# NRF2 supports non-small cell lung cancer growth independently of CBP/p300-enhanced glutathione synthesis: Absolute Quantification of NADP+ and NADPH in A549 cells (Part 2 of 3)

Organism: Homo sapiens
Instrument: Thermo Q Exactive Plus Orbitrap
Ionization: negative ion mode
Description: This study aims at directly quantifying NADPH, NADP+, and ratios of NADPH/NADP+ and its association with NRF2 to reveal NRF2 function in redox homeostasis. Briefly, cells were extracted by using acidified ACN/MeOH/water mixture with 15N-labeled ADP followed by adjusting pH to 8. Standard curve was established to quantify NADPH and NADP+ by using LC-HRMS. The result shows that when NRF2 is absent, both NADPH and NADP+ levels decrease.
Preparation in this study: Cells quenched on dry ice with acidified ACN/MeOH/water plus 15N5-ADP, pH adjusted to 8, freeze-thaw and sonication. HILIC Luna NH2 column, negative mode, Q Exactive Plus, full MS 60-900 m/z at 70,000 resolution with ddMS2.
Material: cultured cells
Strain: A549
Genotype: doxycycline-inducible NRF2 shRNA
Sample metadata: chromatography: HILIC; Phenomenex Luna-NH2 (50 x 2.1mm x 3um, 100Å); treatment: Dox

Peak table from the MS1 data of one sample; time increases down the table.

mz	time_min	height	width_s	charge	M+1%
94.981	9.92	1.1e6	2	-	-
132.982	9.92	4.1e5	2	-	-
76.970	9.92	3.1e5	4	-	-
127.002	9.93	2.0e6	3	-	-
61.018	9.93	1.9e6	4	-	-
60.017	9.94	1.9e6	6	1	4
132.982	9.97	4.3e5	3	-	-
61.018	9.98	1.9e6	6	-	-
94.981	9.98	1.1e6	4	-	-
127.002	9.98	1.9e6	2	-	-
155.947	9.98	1.6e6	2	-	-
365.054	9.99	1.6e6	263	-	-
132.982	9.99	3.8e5	5	-	-
173.958	10.00	1.2e6	8	-	-
76.970	10.00	2.9e5	5	-	-
127.002	10.01	1.9e6	2	-	-
172.951	10.01	9.0e4	4	-	-
61.018	10.02	1.8e6	2	-	-
154.954	10.03	9.3e4	9	-	-
172.951	10.04	8.5e4	5	-	-
61.018	10.05	1.9e6	3	-	-
94.981	10.05	1.1e6	2	-	-
76.970	10.05	3.0e5	2	-	-
60.017	10.06	1.8e6	5	-	-
154.941	10.06	1.1e5	10	-	-
172.951	10.07	8.6e4	6	-	-
172.968	10.07	5.9e4	10	-	-
127.002	10.08	2.0e6	7	-	-
155.947	10.10	1.6e6	7	-	-
132.982	10.10	4.1e5	5	-	-
175.043	10.10	1.5e6	8	-	-
60.017	10.13	1.8e6	3	-	-
61.018	10.14	1.8e6	2	-	-
376.547	10.14	1.3e5	233	2	31
155.947	10.15	1.7e6	3	-	-
175.043	10.15	1.5e6	2	-	-
156.944	10.15	1.1e6	86	-	-
116.929	10.15	1.6e5	18	-	-
538.999	10.15	1.2e5	311	-	-
173.958	10.15	1.2e6	7	-	-
94.981	10.15	1.1e6	2	-	-
175.043	10.18	1.5e6	2	-	-
83.025	10.18	2.1e5	29	-	-
60.017	10.19	1.9e6	4	1	3
132.982	10.19	4.1e5	5	-	-
155.947	10.20	1.7e6	1	-	-
61.989	10.20	1.0e6	18	-	-
61.989	10.23	9.6e5	6	-	-
132.983	10.23	3.6e5	2	1	3
175.043	10.24	1.5e6	3	-	-
243.702	10.24	7.3e4	35	-	-
173.958	10.24	1.1e6	8	-	-
250.361	10.24	2.2e5	236	-	-
172.951	10.24	9.3e4	14	-	-
155.002	10.26	3.6e5	2	-	-
60.017	10.26	1.8e6	1	-	-
94.981	10.26	1.1e6	3	-	-
76.970	10.26	3.0e5	5	-	-
154.942	10.26	1.2e5	7	-	-
142.021	10.27	1.4e6	3	-	-
127.002	10.27	1.9e6	2	-	-
175.043	10.28	1.5e6	7	-	-
60.017	10.30	1.8e6	4	-	-
155.947	10.30	1.6e6	3	-	-
132.982	10.31	3.8e5	5	-	-
76.970	10.32	2.7e5	3	-	-
60.017	10.34	1.6e6	1	-	-
60.017	10.36	1.7e6	3	-	-
173.958	10.39	1.1e6	4	-	-
132.982	10.39	4.0e5	4	-	-
172.951	10.39	8.5e4	11	-	-
76.970	10.40	3.1e5	5	-	-
60.017	10.40	1.9e6	5	1	3
142.021	10.41	1.3e6	4	-	-
76.970	10.44	3.0e5	1	-	-
172.951	10.44	8.3e4	10	-	-
94.981	10.45	1.0e6	2	-	-
60.017	10.47	1.6e6	1	-	-
132.982	10.47	3.8e5	3	-	-
76.970	10.47	2.8e5	2	-	-
127.002	10.48	1.9e6	9	-	-
155.947	10.48	1.8e6	6	-	-
173.958	10.48	1.1e6	3	-	-
94.981	10.48	1.1e6	3	-	-
73.030	10.48	3.9e5	24	-	-
61.018	10.48	1.9e6	9	-	-
175.043	10.48	1.5e6	14	-	-
60.017	10.49	1.8e6	3	-	-
61.989	10.49	9.9e5	9	-	-
76.970	10.49	3.0e5	2	-	-
155.947	10.50	1.6e6	4	-	-
132.982	10.50	3.7e5	1	-	-
375.997	10.50	1.2e5	310	-	-
94.981	10.51	1.0e6	2	-	-
142.021	10.52	1.4e6	5	-	-
173.958	10.52	1.1e6	2	-	-
116.929	10.52	1.7e5	19	-	-
154.954	10.55	9.1e4	9	-	-
61.018	10.56	1.9e6	3	-	-
76.970	10.56	3.1e5	7	-	-
